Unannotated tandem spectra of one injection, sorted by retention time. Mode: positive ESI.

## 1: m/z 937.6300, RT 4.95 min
<peaks>
86.0586 = 390
131.0802 = 753
257.1868 = 355
332.3162 = 999
341.2888 = 529
355.1902 = 520
391.1994 = 360
411.1987 = 386
542.1708 = 330
564.1831 = 540
565.3879 = 923
566.3822 = 398
602.2393 = 339
648.0537 = 336
778.2996 = 370
811.2224 = 406
825.5355 = 715
904.4208 = 437
908.3701 = 323
920.5882 = 334
922.3941 = 379
922.5080 = 482
</peaks>

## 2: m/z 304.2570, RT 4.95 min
<peaks>
91.0529 = 144
180.1367 = 316
241.0735 = 142
265.0760 = 155
266.9994 = 999
286.2745 = 254
287.1785 = 151
289.1152 = 134
304.2573 = 571
</peaks>

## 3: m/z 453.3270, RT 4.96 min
<peaks>
312.2121 = 774
394.3136 = 689
424.3574 = 999
435.2579 = 558
438.3127 = 634
</peaks>

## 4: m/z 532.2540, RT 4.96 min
<peaks>
95.0493 = 192
286.1459 = 246
300.1577 = 228
301.1604 = 155
328.1550 = 261
354.2068 = 167
368.2238 = 161
394.1647 = 240
396.2210 = 285
420.2159 = 269
428.1815 = 164
437.2164 = 258
437.2439 = 219
438.2222 = 196
446.1966 = 545
447.1958 = 232
463.2202 = 342
464.2069 = 908
465.2056 = 240
514.2595 = 460
515.2538 = 249
532.2617 = 999
</peaks>

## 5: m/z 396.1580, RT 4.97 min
<peaks>
195.0537 = 235
251.1142 = 408
251.1255 = 178
252.1231 = 94
253.1943 = 84
269.1271 = 149
279.1119 = 999
280.1145 = 264
297.1213 = 125
297.1345 = 64
328.1569 = 45
350.1860 = 713
351.1866 = 175
356.1365 = 38
378.1257 = 54
378.1424 = 48
379.1333 = 45
</peaks>

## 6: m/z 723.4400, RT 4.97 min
<peaks>
159.1152 = 351
236.1455 = 389
253.1944 = 999
274.1519 = 380
288.1192 = 462
296.2514 = 407
384.2815 = 356
466.0532 = 439
478.2027 = 399
497.2170 = 429
580.3206 = 374
590.2710 = 458
606.3286 = 395
681.4591 = 403
685.3301 = 456
691.3856 = 425
704.3871 = 351
706.2576 = 429
707.3377 = 418
708.4008 = 564
</peaks>

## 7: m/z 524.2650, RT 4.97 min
<peaks>
166.0878 = 141
206.0424 = 365
207.0454 = 151
252.0506 = 999
253.0552 = 283
380.1429 = 202
381.1480 = 161
385.1559 = 159
394.1953 = 139
484.2274 = 306
485.2508 = 153
487.2039 = 137
491.2148 = 137
491.2903 = 136
507.2806 = 175
508.2364 = 251
509.3034 = 150
510.2874 = 140
524.2639 = 652
</peaks>

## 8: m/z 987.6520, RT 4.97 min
<peaks>
96.0441 = 177
113.0577 = 217
226.1140 = 194
284.2953 = 766
298.1076 = 401
302.3026 = 675
302.3259 = 219
303.3026 = 390
355.1953 = 216
482.2063 = 192
521.3665 = 188
575.2211 = 220
615.4038 = 999
616.3995 = 208
666.9367 = 286
709.3474 = 189
857.5366 = 409
858.5357 = 235
861.3717 = 206
875.5239 = 194
875.5490 = 505
969.5717 = 202
</peaks>

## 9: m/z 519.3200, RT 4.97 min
<peaks>
235.1805 = 212
263.1741 = 243
265.0950 = 327
334.1537 = 360
376.2508 = 98
399.2999 = 174
409.3513 = 101
424.2127 = 88
425.2316 = 162
427.2955 = 202
428.2920 = 80
429.3116 = 144
479.2050 = 82
481.2965 = 99
491.3481 = 999
492.3462 = 389
492.3682 = 129
501.3293 = 270
502.3300 = 170
503.2798 = 103
503.3340 = 84
504.2737 = 120
</peaks>

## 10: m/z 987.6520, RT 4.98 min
<peaks>
114.0583 = 350
131.0809 = 282
204.1180 = 132
243.1392 = 268
284.2942 = 370
286.1074 = 215
302.3051 = 999
303.3028 = 246
355.1930 = 145
512.1186 = 153
594.2926 = 131
615.4126 = 621
616.4139 = 162
762.5001 = 152
824.2563 = 162
857.5355 = 226
872.7922 = 138
875.5438 = 298
876.5424 = 134
908.1432 = 153
972.4806 = 147
987.6528 = 158
</peaks>

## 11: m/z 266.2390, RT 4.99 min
<peaks>
171.0814 = 339
187.1134 = 999
</peaks>

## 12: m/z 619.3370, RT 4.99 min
<peaks>
145.1023 = 82
315.2253 = 169
315.2431 = 97
319.2112 = 107
347.2049 = 216
365.2130 = 118
372.2339 = 250
427.1592 = 99
428.1708 = 189
461.1473 = 227
462.1483 = 202
475.2618 = 672
476.2667 = 361
477.2758 = 131
493.2704 = 405
494.2757 = 140
528.1741 = 103
601.3314 = 389
602.3351 = 248
602.4070 = 131
603.3494 = 93
619.3391 = 999
</peaks>

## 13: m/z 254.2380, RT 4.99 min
<peaks>
212.0585 = 314
212.0882 = 222
212.1048 = 208
227.0729 = 203
237.0445 = 226
237.0575 = 535
237.0932 = 387
237.1032 = 999
238.0975 = 234
239.0676 = 328
239.1050 = 226
</peaks>

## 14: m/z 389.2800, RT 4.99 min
<peaks>
86.0601 = 80
132.0644 = 93
258.1729 = 41
290.1438 = 106
326.3024 = 79
331.1138 = 43
344.3152 = 53
347.1310 = 44
347.1532 = 62
348.1595 = 41
349.1448 = 999
350.1471 = 182
350.1714 = 41
351.1584 = 178
354.2969 = 134
372.3083 = 247
373.2375 = 46
373.3237 = 42
</peaks>

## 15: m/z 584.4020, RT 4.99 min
<peaks>
120.0808 = 918
236.1530 = 373
262.1084 = 220
269.0915 = 269
301.1569 = 528
315.2295 = 316
340.3251 = 619
412.2118 = 239
438.0945 = 366
480.3704 = 213
498.3785 = 999
525.3121 = 357
541.3917 = 316
543.2771 = 281
543.3271 = 228
555.3062 = 280
566.2134 = 254
566.2714 = 266
566.2953 = 291
567.3065 = 348
568.3220 = 370
</peaks>

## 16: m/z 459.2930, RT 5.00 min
<peaks>
164.0722 = 211
298.1752 = 145
344.1505 = 609
345.1497 = 192
376.1856 = 148
377.1853 = 220
435.2700 = 144
440.2856 = 168
440.3175 = 268
441.3093 = 999
441.3547 = 116
442.3105 = 184
443.2501 = 435
443.2936 = 475
444.2568 = 133
444.2848 = 122
444.3161 = 175
444.3550 = 123
459.2890 = 414
</peaks>

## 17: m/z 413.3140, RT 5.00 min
<peaks>
173.0111 = 32
333.1680 = 39
335.1689 = 101
353.1371 = 57
353.1787 = 200
354.1774 = 77
371.1796 = 410
372.1836 = 146
373.1867 = 999
374.1869 = 186
375.1823 = 397
376.1861 = 74
384.2550 = 44
413.3120 = 105
</peaks>

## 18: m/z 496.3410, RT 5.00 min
<peaks>
184.0734 = 170
236.1494 = 999
255.0672 = 118
313.0735 = 146
323.1266 = 421
337.2734 = 145
351.1228 = 259
383.1483 = 365
437.2756 = 151
449.0682 = 164
456.1080 = 104
467.2564 = 106
477.3108 = 184
478.2948 = 141
478.3514 = 932
479.2251 = 119
479.2616 = 92
479.3079 = 127
479.3547 = 174
480.3723 = 306
481.3680 = 121
</peaks>

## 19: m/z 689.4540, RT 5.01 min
<peaks>
270.1567 = 32
371.1765 = 127
372.1849 = 46
373.1877 = 999
374.1904 = 239
375.1838 = 428
376.1862 = 111
640.2987 = 32
689.4450 = 166
</peaks>

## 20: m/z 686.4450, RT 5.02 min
<peaks>
228.0452 = 37
284.1444 = 35
298.1659 = 43
326.1917 = 243
327.1961 = 57
336.1768 = 61
339.1583 = 64
352.1743 = 35
353.1725 = 107
354.1822 = 51
370.1902 = 146
371.1855 = 567
372.1773 = 58
372.1993 = 75
373.1879 = 999
374.1926 = 119
375.1883 = 124
523.3442 = 74
544.3028 = 35
551.3163 = 66
657.4245 = 60
670.3826 = 47
</peaks>

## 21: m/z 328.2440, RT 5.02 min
<peaks>
145.1024 = 88
264.2696 = 83
266.2849 = 101
268.9778 = 79
282.2777 = 999
283.2743 = 133
283.2893 = 113
284.1726 = 83
284.2901 = 113
286.0977 = 86
286.2720 = 78
291.2499 = 167
310.2726 = 260
311.2848 = 113
</peaks>

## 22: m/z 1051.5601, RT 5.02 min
<peaks>
276.2709 = 58
309.0065 = 40
335.1636 = 72
337.2679 = 86
339.1804 = 54
411.1946 = 40
412.2111 = 47
500.3802 = 49
571.2474 = 43
572.2566 = 55
573.2567 = 999
574.2610 = 374
575.2322 = 85
575.2553 = 329
735.3048 = 410
736.3215 = 132
737.2549 = 49
737.3068 = 151
921.4192 = 80
922.4256 = 49
1022.5115 = 45
1049.5280 = 178
</peaks>

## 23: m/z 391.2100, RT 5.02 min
<peaks>
212.1263 = 62
267.1768 = 81
290.1364 = 59
309.1599 = 84
349.1453 = 999
350.1528 = 515
351.1601 = 379
352.1720 = 98
353.1607 = 70
353.1823 = 163
362.2411 = 61
373.2899 = 58
</peaks>

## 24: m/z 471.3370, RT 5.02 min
<peaks>
142.0863 = 101
340.2494 = 52
426.3293 = 294
427.3204 = 59
444.3304 = 205
445.3413 = 82
452.3512 = 999
453.3537 = 353
454.3184 = 55
454.3609 = 105
</peaks>

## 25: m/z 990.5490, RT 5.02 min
<peaks>
349.1583 = 149
433.2572 = 253
447.1854 = 116
453.1202 = 131
472.2268 = 266
478.3355 = 133
496.3600 = 999
498.4030 = 191
573.2578 = 154
574.2669 = 151
591.3082 = 122
598.2375 = 121
633.2186 = 138
637.3223 = 168
860.4305 = 118
931.3479 = 128
959.3600 = 151
972.4742 = 261
972.5042 = 207
972.5546 = 125
973.4666 = 234
990.5593 = 369
</peaks>

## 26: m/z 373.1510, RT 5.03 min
<peaks>
331.1360 = 34
331.1681 = 117
332.1483 = 52
332.1706 = 41
333.1542 = 352
334.1591 = 244
335.1668 = 999
336.1651 = 72
</peaks>

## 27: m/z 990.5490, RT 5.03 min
<peaks>
181.0877 = 114
259.0945 = 78
273.0505 = 79
392.1936 = 78
425.1785 = 87
478.3575 = 127
496.3598 = 999
497.3724 = 75
573.2570 = 76
596.2015 = 77
637.3086 = 136
674.2675 = 90
723.2168 = 75
756.1801 = 91
814.3327 = 84
816.2686 = 83
960.5010 = 85
961.4714 = 81
971.4982 = 84
972.5255 = 88
973.4799 = 93
974.4618 = 147
</peaks>

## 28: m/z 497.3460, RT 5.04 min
<peaks>
144.1021 = 40
236.1497 = 999
237.1525 = 112
478.3532 = 860
479.3557 = 327
480.3589 = 65
</peaks>

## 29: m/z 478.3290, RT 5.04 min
<peaks>
144.1034 = 88
337.2741 = 999
338.2775 = 266
339.2802 = 32
379.2299 = 33
434.3655 = 32
</peaks>

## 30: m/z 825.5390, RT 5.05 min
<peaks>
236.1500 = 187
480.3694 = 309
481.3725 = 91
498.3799 = 999
499.3833 = 287
500.3857 = 53
708.4326 = 122
709.4340 = 40
725.4593 = 750
726.4621 = 306
727.4635 = 75
782.5035 = 172
783.5079 = 72
</peaks>

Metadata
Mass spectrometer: Xevo TQ MS
Sample: run type: pooled QC
Title: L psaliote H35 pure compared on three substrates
